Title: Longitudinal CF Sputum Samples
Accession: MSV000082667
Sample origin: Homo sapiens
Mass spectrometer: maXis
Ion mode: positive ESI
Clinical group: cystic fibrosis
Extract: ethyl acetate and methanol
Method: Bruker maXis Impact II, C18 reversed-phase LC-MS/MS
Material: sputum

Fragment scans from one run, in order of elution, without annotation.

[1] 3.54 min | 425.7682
110.0679, 100 / 86.0910, 22 / 223.1544, 20 / 178.1321, 15 / 242.1512, 14 / 175.1171, 14 / 157.1311, 8 / 214.1542, 8
84.0402, 8 / 120.0775, 7 / 251.1490, 6 / 271.1751, 6 / 70.0599, 6 / 111.0686, 6 / 313.1855, 5 / 197.1332, 5
185.1270, 5 / 138.0643, 5 / 131.1149, 4 / 136.0713, 4 / 361.1968, 4 / 83.0562, 4 / 129.0993, 4 / 359.2430, 4
84.0769, 3 / 355.2354, 3 / 225.1200, 3 / 116.0647, 3

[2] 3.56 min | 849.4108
849.4105, 100 / 348.1673, 80 / 502.2524, 62 / 110.0676, 45 / 320.1715, 24 / 560.2482, 23 / 213.0862, 15 / 503.2553, 15
314.1351, 15 / 484.2409, 13 / 349.1722, 13 / 639.3118, 10 / 290.1719, 10 / 661.2932, 9 / 371.1576, 7 / 235.1183, 7
561.2498, 6 / 643.2845, 6 / 831.3920, 6 / 718.3190, 5 / 70.0600, 5 / 189.1215, 5 / 621.2994, 5 / 321.1721, 4
485.2410, 4 / 353.1471, 4 / 504.2549, 4 / 387.1893, 4

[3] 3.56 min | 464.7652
86.0920, 100 / 253.1663, 45 / 132.0990, 44 / 143.1158, 43 / 385.2199, 42 / 189.1216, 30 / 84.0394, 30 / 454.2426, 24
101.0665, 23 / 313.2350, 17 / 299.1706, 15 / 368.1945, 15 / 292.6787, 14 / 270.1920, 12 / 428.2634, 12 / 187.1436, 12
230.0782, 12 / 254.1510, 11 / 115.0832, 10 / 215.1351, 10 / 116.0681, 9 / 255.1051, 9 / 437.2143, 9 / 284.1669, 9
300.1277, 9 / 169.0588, 8 / 455.2407, 8 / 341.1530, 8

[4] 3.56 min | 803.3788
415.2570, 100 / 668.2880, 48 / 311.1356, 47 / 555.2054, 45 / 185.0902, 37 / 224.1023, 32 / 371.1214, 32 / 329.1458, 30
424.2208, 29 / 242.1120, 29 / 472.2773, 25 / 573.2141, 24 / 298.1768, 24 / 559.3082, 23 / 389.1322, 23 / 245.0771, 22
686.2977, 21 / 217.0801, 21 / 355.1992, 21 / 327.2031, 20 / 280.1655, 20 / 86.0921, 20 / 537.1971, 18 / 803.3779, 18
556.2067, 17 / 396.2236, 16 / 167.0784, 16 / 314.1003, 15

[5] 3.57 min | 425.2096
110.0675, 100 / 86.0922, 50 / 348.1671, 39 / 320.1728, 20 / 349.1733, 19 / 70.0594, 17 / 132.0982, 14 / 120.0780, 12
143.1162, 10 / 215.1373, 10 / 129.1002, 9 / 213.0859, 8 / 136.0808, 8 / 111.0725, 7 / 83.0551, 7 / 201.1257, 7
299.1411, 7 / 223.1531, 6 / 150.0602, 6 / 185.1056, 6 / 169.1311, 5 / 72.0747, 5 / 235.1214, 5 / 296.1277, 5
91.0524, 5 / 219.1237, 5 / 225.1287, 5 / 115.0829, 4

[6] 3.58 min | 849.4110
849.4088, 100 / 348.1667, 90 / 502.2525, 86 / 110.0677, 60 / 320.1723, 32 / 560.2457, 29 / 349.1707, 22 / 213.0850, 20
290.1705, 17 / 314.1346, 15 / 484.2421, 14 / 371.1589, 14 / 235.1190, 12 / 503.2564, 12 / 561.2505, 9 / 661.2974, 9
185.0891, 9 / 70.0606, 9 / 405.1987, 8 / 643.2852, 8 / 831.3915, 8 / 639.3124, 8 / 189.1227, 7 / 808.0039, 7
718.3103, 6 / 621.2985, 6 / 504.2559, 5 / 445.2175, 5

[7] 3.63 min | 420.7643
86.0916, 100 / 284.1241, 80 / 155.0800, 48 / 70.0595, 34 / 199.1803, 32 / 129.0984, 31 / 218.1471, 23 / 147.1117, 22
397.2112, 21 / 143.1148, 20 / 110.0681, 20 / 285.1287, 16 / 188.0686, 16 / 130.0822, 15 / 256.1302, 15 / 84.0772, 15
369.2141, 14 / 102.0505, 12 / 300.1558, 12 / 120.0750, 11 / 307.6790, 11 / 215.1382, 10 / 187.0722, 9 / 331.2338, 9
187.1078, 8 / 243.1372, 8 / 354.1396, 7 / 72.0754, 6

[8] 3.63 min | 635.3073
201.1226, 100 / 173.0905, 85 / 145.0947, 71 / 419.1602, 56 / 104.0484, 42 / 247.0738, 42 / 187.1070, 41 / 101.0667, 37
229.1183, 32 / 86.0910, 20 / 215.1016, 19 / 318.1106, 19 / 346.1449, 16 / 215.1380, 15 / 217.1543, 15 / 304.1327, 14
328.1349, 14 / 390.1763, 13 / 84.0391, 13 / 226.0821, 12 / 243.1090, 12 / 263.1018, 11 / 219.0809, 11 / 420.1647, 11
166.0829, 11 / 246.1423, 10 / 120.0768, 10 / 244.0913, 10

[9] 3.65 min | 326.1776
201.1217, 100 / 288.2023, 76 / 86.0922, 66 / 175.1172, 54 / 305.1599, 53 / 74.0545, 40 / 253.1664, 37 / 120.0783, 33
112.0828, 33 / 84.0396, 27 / 70.0596, 27 / 171.0731, 23 / 289.2066, 18 / 129.0633, 18 / 263.1407, 17 / 322.1850, 16
183.1109, 15 / 166.0861, 14 / 115.0830, 14 / 262.1566, 13 / 158.0928, 13 / 189.0852, 11 / 259.1521, 11 / 271.1762, 11
156.1088, 11 / 145.0963, 10 / 323.1909, 10 / 153.0641, 10

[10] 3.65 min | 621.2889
245.0774, 100 / 217.0826, 99 / 226.1549, 78 / 540.0066, 57 / 129.1001, 49 / 355.1981, 48 / 328.1142, 44 / 237.1238, 43
265.1166, 34 / 136.0730, 33 / 120.0771, 32 / 286.1393, 27 / 346.1255, 27 / 199.0684, 25 / 181.0598, 24 / 201.1223, 23
70.0608, 19 / 558.0147, 18 / 475.9930, 17 / 537.2731, 17 / 477.9893, 16 / 433.2091, 16 / 502.2650, 15 / 133.0552, 14
356.2099, 14 / 229.1191, 12 / 84.0759, 12 / 393.9779, 12

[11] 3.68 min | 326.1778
201.1224, 100 / 288.2039, 94 / 74.0548, 63 / 175.1182, 56 / 112.0837, 54 / 86.0921, 50 / 305.1625, 49 / 253.1653, 44
171.0745, 38 / 120.0776, 37 / 84.0401, 30 / 70.0590, 28 / 115.0829, 27 / 158.0903, 24 / 166.0850, 23 / 322.1887, 23
129.0632, 19 / 185.1013, 17 / 263.1415, 15 / 306.1672, 15 / 289.2049, 13 / 189.0874, 13 / 262.1512, 13 / 95.0562, 13
88.0345, 12 / 156.1090, 12 / 202.1263, 12 / 229.1179, 11

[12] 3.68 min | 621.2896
540.0121, 100 / 477.9930, 41 / 558.0176, 40 / 245.0778, 37 / 217.0818, 34 / 129.0982, 25 / 110.0690, 24 / 120.0782, 20
86.0909, 19 / 136.0741, 19 / 201.1210, 18 / 237.1235, 18 / 102.0513, 17 / 475.9914, 17 / 84.0389, 16 / 541.0129, 16
269.9367, 15 / 213.1221, 14 / 183.1530, 14 / 101.0661, 13 / 413.9793, 13 / 455.9868, 13 / 197.1272, 13 / 393.9629, 12
227.0992, 12 / 355.2065, 12 / 268.1414, 11 / 116.0696, 11

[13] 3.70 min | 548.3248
86.0913, 100 / 244.1651, 62 / 199.1802, 61 / 325.1894, 49 / 231.0972, 38 / 203.1017, 34 / 183.1465, 29 / 211.1444, 23
227.1740, 22 / 302.1362, 22 / 341.1822, 22 / 396.2215, 19 / 358.2135, 17 / 313.1864, 13 / 120.0794, 13 / 147.1109, 13
326.1758, 12 / 169.0960, 12 / 70.0599, 12 / 201.1197, 11 / 245.1694, 11 / 129.0986, 11 / 159.0901, 9 / 200.1825, 9
215.1378, 8 / 359.2108, 8 / 141.1022, 8 / 102.0546, 8

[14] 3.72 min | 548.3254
86.0921, 100 / 199.1779, 69 / 244.1654, 69 / 201.1230, 59 / 302.1368, 47 / 136.0731, 42 / 403.2299, 40 / 435.2713, 40
325.1887, 34 / 173.0885, 32 / 231.0955, 29 / 145.0943, 27 / 70.0588, 23 / 305.1594, 22 / 288.2011, 21 / 183.1483, 21
358.2081, 20 / 203.1020, 19 / 303.1389, 16 / 396.2239, 15 / 229.1191, 14 / 211.1443, 14 / 102.0524, 13 / 215.1375, 12
227.1757, 12 / 120.0766, 12 / 197.1261, 12 / 341.1858, 11

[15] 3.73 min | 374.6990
229.1543, 100 / 129.0994, 96 / 120.0776, 56 / 70.0602, 33 / 86.0922, 29 / 217.0812, 27 / 181.0594, 27 / 84.0768, 27
102.0503, 25 / 88.0340, 18 / 136.0376, 15 / 199.0707, 14 / 157.0585, 13 / 84.0395, 12 / 357.2503, 12 / 139.0474, 11
172.0583, 9 / 311.1039, 9 / 245.0770, 9 / 197.1254, 8 / 121.0827, 7 / 186.0870, 7 / 243.1316, 7 / 230.1588, 7
242.1485, 7 / 103.0522, 6 / 182.0440, 5 / 215.1380, 5

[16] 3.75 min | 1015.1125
274.0913, 100 / 292.1043, 52 / 186.0749, 33 / 204.0870, 29 / 226.1527, 20 / 167.0342, 20 / 256.0825, 17 / 215.1400, 16
820.4036, 13 / 275.0956, 12 / 819.8909, 12 / 168.0625, 11 / 366.1433, 10 / 197.0433, 10 / 214.0680, 9 / 138.0523, 9
753.4203, 9 / 227.1558, 8 / 179.0315, 7 / 215.0542, 6 / 541.3254, 6 / 126.0492, 6 / 129.0972, 6 / 232.0861, 6
327.2006, 6 / 457.2327, 6 / 121.0261, 6 / 144.0607, 6

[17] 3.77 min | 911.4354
258.1451, 100 / 86.0915, 45 / 371.2306, 40 / 293.1120, 34 / 343.2334, 21 / 231.0952, 19 / 422.1588, 18 / 534.2950, 17
265.1165, 17 / 541.2147, 16 / 249.1069, 15 / 259.1470, 14 / 259.0923, 13 / 136.0716, 13 / 663.3322, 12 / 277.1546, 12
230.1492, 11 / 406.1949, 11 / 421.2112, 11 / 372.2342, 10 / 249.1598, 9 / 523.1991, 9 / 792.3752, 8 / 506.2981, 8
120.0612, 7 / 393.2162, 7 / 911.4384, 7 / 342.1626, 6

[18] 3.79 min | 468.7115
159.0888, 100 / 170.0574, 73 / 129.0983, 47 / 132.0786, 35 / 130.0637, 24 / 86.0914, 24 / 240.1320, 22 / 84.0757, 21
231.0587, 19 / 190.0666, 18 / 171.0710, 16 / 160.0910, 15 / 102.0511, 15 / 104.0487, 11 / 400.1153, 10 / 362.1024, 9
260.1958, 9 / 130.1027, 9 / 120.0764, 8 / 258.1449, 8 / 70.0599, 8 / 285.0904, 7 / 243.1669, 7 / 84.0400, 7
219.0767, 7 / 142.0601, 6 / 305.0963, 6 / 136.0722, 5

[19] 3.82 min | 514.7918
86.0919, 100 / 215.1391, 44 / 186.1212, 29 / 102.0514, 24 / 110.0679, 18 / 244.0927, 18 / 226.0822, 16 / 357.1786, 15
115.0818, 15 / 460.2576, 14 / 214.1180, 14 / 243.1344, 14 / 187.1063, 13 / 70.0595, 13 / 136.0729, 11 / 443.2268, 11
201.1237, 9 / 159.1111, 9 / 120.0787, 8 / 229.1174, 8 / 212.1017, 8 / 157.1001, 8 / 129.1001, 8 / 368.1962, 8
187.1395, 8 / 216.0940, 8 / 255.1110, 7 / 169.0948, 7

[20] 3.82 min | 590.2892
136.0739, 100 / 239.1118, 81 / 182.0800, 44 / 340.1626, 31 / 322.1541, 25 / 421.2202, 24 / 165.0514, 22 / 86.0919, 20
439.2295, 19 / 102.0488, 17 / 129.0992, 15 / 193.0957, 14 / 110.0675, 14 / 235.1065, 14 / 201.1210, 14 / 348.1686, 14
211.1421, 12 / 296.1331, 12 / 293.1174, 11 / 265.1193, 11 / 395.2096, 10 / 393.2212, 10 / 195.0866, 10 / 350.1389, 9
183.1477, 9 / 211.1225, 9 / 341.1595, 8 / 215.1376, 8

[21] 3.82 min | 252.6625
120.0770, 100 / 129.0992, 87 / 84.0762, 48 / 70.0606, 26 / 121.0812, 12 / 224.1736, 11 / 197.1641, 10 / 242.1888, 7
86.0926, 6 / 103.0511, 6 / 225.1633, 5 / 181.1300, 5 / 101.1024, 4 / 112.0743, 4 / 107.0452, 3 / 85.0790, 3
251.1261, 3

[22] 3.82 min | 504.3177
263.1392, 100 / 129.0988, 41 / 70.0600, 23 / 120.0774, 17 / 264.1406, 17 / 86.0909, 15 / 110.0679, 11 / 201.1254, 10
215.1414, 8 / 136.0720, 8 / 202.0803, 8 / 130.0837, 7 / 84.0383, 7 / 84.0758, 7 / 197.1256, 7 / 159.0915, 6
377.2263, 6 / 181.1329, 5 / 230.0762, 5 / 382.2456, 5 / 185.1613, 5 / 224.1765, 5 / 328.1242, 5

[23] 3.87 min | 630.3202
136.0730, 100 / 129.1007, 26 / 265.1194, 15 / 281.1498, 15 / 70.0610, 14 / 101.0687, 13 / 226.1159, 11 / 584.2787, 11
240.1341, 10 / 137.0763, 9 / 245.0802, 9 / 187.1026, 9 / 566.2578, 8 / 293.1155, 8 / 86.0914, 8 / 120.0772, 7
421.2097, 7 / 585.2769, 7 / 254.0598, 7 / 155.0792, 7 / 229.1536, 7 / 127.0837, 7 / 462.2674, 6 / 245.1869, 6
264.1232, 6 / 91.0494, 5 / 247.1052, 5 / 401.1705, 5

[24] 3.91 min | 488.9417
86.0914, 100 / 136.0722, 78 / 84.0759, 25 / 129.0998, 19 / 265.1183, 17 / 147.1107, 16 / 258.1445, 14 / 110.0678, 12
130.0846, 12 / 145.0591, 11 / 117.0643, 11 / 87.0948, 11 / 137.0760, 11 / 260.1975, 10 / 201.1262, 8 / 120.0778, 8
159.0880, 8 / 231.0962, 8 / 143.1150, 7 / 241.1281, 7 / 249.1633, 7 / 199.1792, 7 / 169.1339, 7 / 393.1788, 7
119.0468, 6 / 70.0603, 6 / 84.0377, 6 / 229.1173, 5

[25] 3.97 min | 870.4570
398.1676, 100 / 628.3294, 79 / 497.2377, 40 / 270.1071, 33 / 629.3372, 29 / 213.0861, 26 / 287.1355, 25 / 370.1727, 22
399.1697, 18 / 739.3662, 16 / 640.2949, 13 / 498.2333, 12 / 215.1394, 11 / 243.1321, 10 / 469.2446, 10 / 511.2547, 10
611.3085, 8 / 380.1599, 8 / 622.2830, 8 / 452.2077, 8 / 512.2397, 7 / 612.3095, 7 / 480.2131, 7 / 529.2590, 7
70.0594, 7 / 630.3393, 7 / 285.1561, 6 / 740.3618, 6

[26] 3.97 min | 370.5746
355.2825, 100 / 86.0918, 74 / 284.1239, 63 / 242.1976, 59 / 155.0788, 55 / 270.1925, 49 / 225.1711, 48 / 157.1067, 36
70.0604, 26 / 147.1100, 25 / 112.0838, 23 / 218.1501, 22 / 129.0999, 21 / 183.1472, 20 / 187.0692, 20 / 127.0839, 19
356.2868, 17 / 130.0841, 17 / 300.1563, 16 / 269.2085, 16 / 256.1287, 16 / 84.0763, 14 / 159.0730, 11 / 331.2358, 10
102.0505, 10 / 271.1961, 8 / 285.1246, 8 / 211.1434, 8

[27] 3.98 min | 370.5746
86.0918, 100 / 355.2829, 95 / 242.1974, 68 / 284.1250, 65 / 155.0795, 60 / 270.1932, 53 / 157.1064, 45 / 225.1704, 45
70.0600, 41 / 112.0833, 35 / 129.0990, 30 / 183.1484, 24 / 187.0692, 24 / 147.1100, 23 / 130.0832, 23 / 218.1491, 22
356.2851, 22 / 84.0757, 20 / 269.2089, 17 / 159.0743, 17 / 127.0833, 17 / 256.1294, 16 / 253.1650, 14 / 102.0524, 10
211.1426, 9 / 285.1270, 9 / 215.1375, 8 / 300.1556, 7

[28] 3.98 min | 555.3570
496.3622, 100 / 130.0832, 82 / 147.1098, 80 / 218.1487, 77 / 86.0923, 74 / 129.0987, 71 / 468.3658, 65 / 555.3585, 62
102.0507, 56 / 284.1242, 55 / 225.1700, 48 / 297.1589, 48 / 84.0757, 40 / 366.2499, 38 / 383.2771, 33 / 497.3662, 31
253.1670, 29 / 355.2837, 28 / 256.1285, 24 / 469.3675, 21 / 201.1213, 20 / 331.2339, 20 / 479.3353, 18 / 155.0785, 18
112.0834, 16 / 70.0609, 16 / 157.1047, 15 / 270.1915, 15

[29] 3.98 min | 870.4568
628.3311, 100 / 398.1679, 98 / 497.2341, 53 / 629.3321, 32 / 287.1349, 27 / 399.1696, 24 / 213.0865, 22 / 469.2429, 22
270.1104, 21 / 370.1751, 17 / 640.2904, 17 / 870.4550, 16 / 739.3652, 16 / 611.3049, 14 / 498.2391, 13 / 215.1365, 11
622.2877, 11 / 243.1317, 11 / 511.2493, 10 / 380.1627, 9 / 641.3009, 9 / 186.0872, 8 / 452.2156, 8 / 70.0596, 8
301.1152, 8 / 285.1566, 8 / 630.3333, 7 / 470.2423, 7

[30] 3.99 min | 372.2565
355.2834, 100 / 86.0913, 81 / 284.1247, 81 / 242.1986, 75 / 270.1932, 70 / 155.0790, 59 / 225.1709, 56 / 70.0600, 45
157.1064, 43 / 112.0838, 31 / 356.2867, 28 / 218.1482, 27 / 129.0989, 24 / 183.1452, 23 / 130.0838, 22 / 269.2085, 21
127.0839, 21 / 84.0762, 20 / 159.0755, 18 / 147.1112, 17 / 116.0657, 15 / 256.1290, 15 / 187.0695, 14 / 215.1380, 14
300.1573, 14 / 253.1654, 13 / 102.0516, 13 / 120.0772, 13

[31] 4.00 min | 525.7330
129.0986, 100 / 159.0892, 73 / 130.0621, 65 / 240.1341, 50 / 84.0759, 40 / 260.1984, 37 / 169.0745, 35 / 104.0483, 30
273.1357, 30 / 239.0799, 24 / 256.1064, 24 / 86.0911, 23 / 199.0842, 23 / 170.0583, 18 / 219.0792, 14 / 497.1320, 13
231.0599, 12 / 243.1707, 12 / 87.0503, 12 / 400.1165, 10 / 88.0348, 10 / 225.0631, 10 / 417.1404, 10 / 147.1097, 9
197.0727, 9 / 284.1010, 9 / 171.0860, 9 / 120.0772, 9

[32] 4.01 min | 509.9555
129.0993, 100 / 86.0928, 48 / 186.1211, 47 / 386.1765, 39 / 84.0767, 36 / 226.1209, 26 / 314.1951, 19 / 120.0770, 19
72.0759, 18 / 70.0588, 16 / 209.0982, 16 / 110.0668, 15 / 243.1472, 13 / 369.1520, 12 / 136.0751, 11 / 84.0401, 11
102.0529, 11 / 387.1880, 11 / 252.1685, 10 / 197.1286, 10 / 487.2325, 10 / 271.1498, 10 / 199.1781, 10 / 246.1814, 9
228.1341, 8 / 118.0838, 8 / 227.1094, 8 / 169.0995, 7

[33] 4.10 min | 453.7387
120.0772, 100 / 451.2317, 76 / 86.0916, 63 / 230.0768, 41 / 417.2471, 39 / 304.1616, 37 / 202.0810, 37 / 184.0698, 36
249.1234, 31 / 271.1762, 29 / 143.0431, 25 / 185.0543, 25 / 201.1217, 25 / 87.0506, 23 / 175.1167, 22 / 288.2039, 22
277.1181, 21 / 269.1239, 17 / 157.0578, 17 / 88.0348, 17 / 281.1127, 16 / 251.1137, 16 / 452.2333, 16 / 167.0425, 15
112.0826, 13 / 213.0498, 13 / 98.0200, 13 / 70.0596, 13

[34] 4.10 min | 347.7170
251.1498, 100 / 110.0674, 92 / 223.1548, 77 / 86.0916, 52 / 178.1322, 34 / 344.1722, 30 / 302.1624, 19 / 132.0995, 17
233.1408, 15 / 252.1518, 13 / 268.1768, 12 / 84.0407, 10 / 138.0648, 9 / 224.1571, 9 / 250.1658, 6 / 345.1777, 6
343.1894, 5 / 206.1283, 5 / 111.0720, 5 / 242.1483, 5 / 316.1767, 5 / 205.1421, 4 / 225.1543, 4 / 207.1128, 4
197.1243, 4 / 176.1101, 3 / 69.0647, 3 / 322.1889, 3

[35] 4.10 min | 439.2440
201.1224, 100 / 120.0774, 38 / 86.0922, 37 / 243.1074, 23 / 147.1104, 19 / 156.0984, 16 / 225.0972, 15 / 234.1206, 14
226.0792, 14 / 130.0833, 13 / 141.0995, 13 / 260.1968, 11 / 198.0863, 11 / 202.1269, 10 / 129.0992, 10 / 84.0768, 10
390.1786, 8 / 197.1015, 8 / 101.0671, 8 / 84.0399, 8 / 229.1535, 7 / 184.0952, 7 / 328.1323, 6 / 372.1667, 5
345.1562, 5 / 183.1102, 5 / 407.2663, 5 / 121.0822, 5

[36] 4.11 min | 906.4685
906.4702, 100 / 677.4003, 12 / 230.0774, 12 / 793.3868, 9 / 343.1626, 8 / 564.3174, 6 / 678.4046, 5 / 86.0914, 5
794.3827, 5 / 288.2036, 4 / 120.0775, 3 / 344.1635, 3 / 271.1742, 3 / 277.1170, 3 / 434.2031, 3 / 112.0830, 3
400.2221, 2 / 547.3159, 2 / 314.1329, 2 / 889.4515, 2 / 890.4406, 2 / 315.1693, 2 / 416.1997, 2 / 261.1639, 2
565.3221, 2 / 365.1894, 2 / 226.1178, 2 / 251.1171, 2

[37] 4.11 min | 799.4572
300.1543, 100 / 399.2247, 55 / 187.1056, 44 / 86.0922, 34 / 613.3541, 29 / 288.1537, 23 / 512.3065, 22 / 215.1382, 19
500.2688, 17 / 272.1612, 16 / 187.0705, 14 / 400.2282, 13 / 413.2397, 12 / 213.1602, 10 / 301.1603, 9 / 387.1900, 9
185.1633, 9 / 288.1209, 9 / 120.0785, 8 / 585.3603, 7 / 401.1980, 7 / 615.3583, 7 / 514.3138, 7 / 371.2270, 7
199.1037, 7 / 383.2103, 6 / 514.2832, 6 / 188.1125, 6

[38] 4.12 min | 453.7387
120.0771, 100 / 451.2311, 88 / 86.0917, 63 / 202.0808, 51 / 304.1629, 42 / 417.2479, 38 / 271.1775, 36 / 288.2025, 33
230.0773, 32 / 249.1225, 31 / 87.0505, 30 / 184.0699, 30 / 185.0560, 29 / 201.1219, 28 / 175.1170, 26 / 88.0341, 21
269.1246, 21 / 143.0429, 21 / 452.2319, 19 / 251.1146, 18 / 281.1130, 18 / 112.0830, 17 / 167.0443, 15 / 98.0185, 15
286.1500, 14 / 70.0606, 14 / 277.1178, 13 / 115.0818, 13

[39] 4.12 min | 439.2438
201.1222, 100 / 120.0771, 60 / 86.0915, 42 / 147.1085, 25 / 260.1980, 18 / 198.0859, 17 / 116.0672, 17 / 136.0744, 16
225.0975, 16 / 130.0830, 15 / 84.0755, 15 / 84.0388, 15 / 234.1254, 14 / 101.0660, 14 / 184.0982, 13 / 183.1124, 13
129.0988, 13 / 243.1055, 13 / 233.1634, 11 / 226.0813, 10 / 390.1782, 10 / 262.1158, 10 / 141.0978, 10 / 100.0354, 10
328.1318, 8 / 197.1036, 8 / 339.1643, 8 / 373.1550, 8

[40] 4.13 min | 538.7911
120.0771, 100 / 233.1646, 31 / 86.0920, 31 / 244.0926, 17 / 121.0803, 14 / 253.1671, 13 / 474.2695, 10 / 215.1402, 10
102.0512, 8 / 186.1231, 7 / 129.0995, 6 / 361.1880, 6 / 214.1228, 5 / 261.1678, 5 / 343.1614, 5 / 70.0587, 5
234.1675, 5 / 216.0967, 5 / 344.1634, 5 / 262.1713, 4 / 368.1735, 4 / 290.1454, 4 / 166.0800, 4 / 226.0889, 4
456.2405, 4 / 229.1133, 4 / 297.1545, 4 / 451.2311, 4

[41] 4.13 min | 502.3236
173.1271, 100 / 201.1213, 70 / 203.1365, 26 / 86.0913, 20 / 143.1149, 18 / 120.0744, 16 / 72.0745, 15 / 300.1910, 11
171.1115, 11 / 174.1270, 10 / 70.0599, 10 / 110.0648, 9 / 132.0990, 8 / 129.0989, 8 / 215.1364, 7 / 255.1696, 6
84.0740, 5

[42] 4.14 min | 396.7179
201.1212, 100 / 120.0767, 70 / 86.0920, 47 / 156.0997, 36 / 249.1229, 26 / 271.1743, 24 / 304.1624, 22 / 175.1169, 14
141.1003, 13 / 288.2037, 12 / 269.1268, 10 / 115.0824, 10 / 88.0349, 9 / 251.1152, 8 / 157.1110, 8 / 226.1183, 7
229.1504, 7 / 277.1145, 7 / 227.1028, 7 / 70.0620, 6 / 103.0460, 6 / 112.0860, 5 / 272.1833, 5 / 102.0508, 5
286.1537, 5 / 181.0939, 5 / 250.1277, 5 / 87.0940, 5

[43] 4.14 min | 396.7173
201.1216, 100 / 120.0774, 86 / 86.0905, 44 / 156.0994, 33 / 249.1233, 20 / 304.1639, 16 / 141.0998, 15 / 175.1177, 15
271.1758, 13 / 277.1192, 13 / 70.0611, 13 / 183.1094, 10 / 115.0821, 9 / 112.0825, 8 / 251.1142, 8 / 84.0385, 8
229.1527, 7 / 184.0923, 7 / 102.0527, 6 / 288.2024, 6 / 88.0359, 6 / 157.1043, 6 / 113.0657, 6 / 269.1297, 6
110.0686, 5

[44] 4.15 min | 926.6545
923.0128, 100 / 922.0089, 100 / 789.9921, 16 / 924.0165, 15 / 677.9714, 6 / 791.0058, 5 / 217.1152, 4 / 86.0922, 4
130.0615, 4 / 155.0792, 4 / 101.0652, 4 / 227.1062, 4 / 567.2475, 4

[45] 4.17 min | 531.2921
215.1378, 100 / 120.0776, 53 / 70.0594, 33 / 459.2330, 21 / 86.0916, 19 / 216.1419, 12 / 442.2073, 12 / 314.1483, 11
101.0661, 11 / 331.1753, 9 / 84.0409, 9 / 273.1618, 9 / 431.2381, 7 / 112.0832, 7 / 527.2963, 7 / 169.1330, 6
115.0833, 6 / 245.1306, 6 / 113.0678, 5 / 201.1230, 5 / 443.2044, 5 / 121.0835, 4 / 227.1139, 4 / 217.1370, 4
242.1480, 4 / 129.0655, 4 / 424.1955, 4 / 183.1184, 4

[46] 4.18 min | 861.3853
861.3851, 100 / 159.0896, 25 / 136.0733, 23 / 86.0920, 20 / 120.0773, 18 / 70.0597, 10 / 130.0621, 9 / 854.3895, 8
854.1371, 8 / 854.6343, 7 / 112.0819, 6 / 141.0990, 6 / 850.3834, 6 / 856.8842, 5 / 850.1379, 5 / 850.8820, 5
856.6265, 4 / 115.0832, 4 / 170.0583, 4 / 857.1330, 4 / 853.8782, 4 / 854.8829, 4 / 160.0923, 4 / 101.0679, 4
850.6352, 4 / 137.0775, 3 / 169.0946, 3 / 851.1306, 3

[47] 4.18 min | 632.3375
272.1747, 100 / 159.0893, 35 / 255.1498, 22 / 187.0846, 21 / 273.1777, 19 / 315.1670, 19 / 300.1694, 17 / 200.1417, 17
86.0920, 15 / 227.1555, 13 / 201.1241, 13 / 130.0613, 11 / 170.0567, 10 / 132.1006, 8 / 219.1306, 8 / 120.0779, 8
144.0782, 7 / 202.0822, 6 / 141.1003, 6 / 132.0775, 6 / 256.1543, 5 / 456.2406, 5 / 312.1718, 5 / 215.1375, 5
333.1806, 5 / 276.1518, 5 / 228.1597, 5 / 160.0929, 4

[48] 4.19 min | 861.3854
861.3841, 100 / 159.0894, 25 / 136.0730, 20 / 120.0773, 18 / 86.0916, 13 / 70.0602, 10 / 112.0841, 7 / 130.0620, 6
141.0999, 5 / 854.3871, 5 / 857.1288, 5 / 856.8837, 4 / 854.1349, 4 / 854.6341, 4 / 170.0574, 4 / 115.0833, 4
850.3851, 4 / 856.6263, 3 / 169.0958, 3 / 850.6353, 3 / 853.8809, 3 / 197.1023, 3 / 191.1157, 3 / 850.8851, 3
857.3765, 3 / 160.0921, 3 / 113.0676, 3 / 832.8694, 3

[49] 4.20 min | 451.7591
173.1270, 100 / 254.1606, 53 / 86.0922, 27 / 237.1336, 23 / 185.1009, 18 / 70.0594, 15 / 401.2300, 14 / 373.2352, 14
302.1719, 13 / 259.1529, 12 / 195.1128, 9 / 120.0760, 9 / 384.1990, 8 / 174.1276, 8 / 113.0673, 8 / 201.1213, 7
128.1056, 6 / 402.2323, 6 / 194.1285, 5 / 245.1304, 5 / 112.0840, 5 / 157.0959, 5 / 118.0833, 4 / 255.1653, 4
217.1339, 4 / 209.1399, 4 / 72.0750, 4 / 332.1742, 4

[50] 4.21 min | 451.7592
173.1271, 100 / 254.1608, 49 / 86.0916, 47 / 237.1341, 30 / 185.1017, 24 / 401.2313, 19 / 70.0588, 18 / 373.2380, 17
174.1301, 16 / 259.1563, 14 / 128.1029, 13 / 120.0776, 12 / 302.1713, 11 / 195.1113, 11 / 113.0683, 9 / 384.2004, 9
255.1623, 8 / 115.0828, 8 / 332.1718, 8 / 112.0829, 7 / 212.1380, 6 / 118.0826, 6 / 201.1216, 6 / 87.0516, 5
205.1151, 5 / 351.7023, 5 / 356.2105, 5 / 194.1231, 5

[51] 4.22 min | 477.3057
284.1245, 100 / 199.1789, 96 / 86.0919, 84 / 155.0795, 50 / 227.1735, 31 / 397.2092, 28 / 218.1511, 19 / 369.2169, 16
129.1008, 15 / 127.0847, 14 / 468.2457, 13 / 285.1253, 12 / 70.0605, 12 / 87.0946, 9 / 331.2328, 9 / 147.1109, 9
200.1774, 9 / 398.2149, 8 / 256.1314, 8 / 355.1602, 7 / 84.0400, 7 / 300.1581, 7 / 120.0758, 6 / 215.1375, 6
84.0750, 5 / 228.1798, 5 / 370.2168, 5 / 130.0836, 4
